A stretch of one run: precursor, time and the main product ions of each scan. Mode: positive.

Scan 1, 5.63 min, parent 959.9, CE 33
mz,intensity
798.8,2
797.7,6
682.6,26
681.6,100
520.6,2
519.5,8
405.2,1

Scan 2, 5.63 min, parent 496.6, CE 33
mz,intensity
479.5,18
478.5,100
463.5,1
184.0,34

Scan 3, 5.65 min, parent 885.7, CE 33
mz,intensity
858.8,7
857.8,14
608.5,25
607.4,100
580.6,1
579.6,4
576.6,1
575.4,3
548.5,14
547.5,53

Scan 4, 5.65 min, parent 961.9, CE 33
mz,intensity
798.7,2
797.8,5
683.6,8
682.6,33
681.5,100
520.6,2
519.5,5
405.3,1

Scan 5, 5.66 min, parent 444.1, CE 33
mz,intensity
430.6,9
429.6,12
428.4,3
427.3,100
425.7,5
417.5,11
416.4,14
415.4,7
412.3,2
409.3,2
402.2,4
401.2,3
390.9,2
387.2,2
377.1,2
364.3,2
333.3,3
317.4,2
315.1,3
261.3,5
201.4,1
185.3,1

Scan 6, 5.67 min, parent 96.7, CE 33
mz,intensity
97.0,13
95.9,100

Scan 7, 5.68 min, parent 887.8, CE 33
mz,intensity
859.9,2
858.9,7
857.9,14
610.5,2
609.5,13
608.5,37
607.5,100
591.5,1
580.5,1
579.5,3
576.4,1
575.4,3
549.5,3
548.5,16
547.5,41

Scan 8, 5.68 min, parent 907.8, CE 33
mz,intensity
630.4,5
629.4,19
628.3,3
597.1,2
554.4,30
553.3,100
525.6,1

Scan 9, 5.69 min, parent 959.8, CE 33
mz,intensity
798.8,2
797.8,6
682.5,27
681.5,100
520.6,2
519.6,7
405.4,2
347.2,1

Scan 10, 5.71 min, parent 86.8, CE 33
mz,intensity
86.9,100
86.1,7

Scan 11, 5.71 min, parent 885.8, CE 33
mz,intensity
858.8,7
857.8,14
608.5,25
607.4,100
580.6,1
579.5,3
575.5,2
548.4,15
547.5,51

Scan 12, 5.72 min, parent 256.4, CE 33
mz,intensity
214.4,10
200.4,18
186.2,19
172.2,27
158.2,21
149.1,4
144.1,19
135.1,5
130.1,26
116.0,49
110.7,7
107.0,5
103.0,4
101.9,100
99.9,6
97.1,12
94.9,8
87.9,94
85.9,4
85.0,4
83.0,6
81.0,4

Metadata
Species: Nicotiana tabacum
Material: leaf
Strain: White Burley
Method: LC-MS positive ion mode, Thermo LTQ
Study: M-CMV infected Nicotiana tabacum
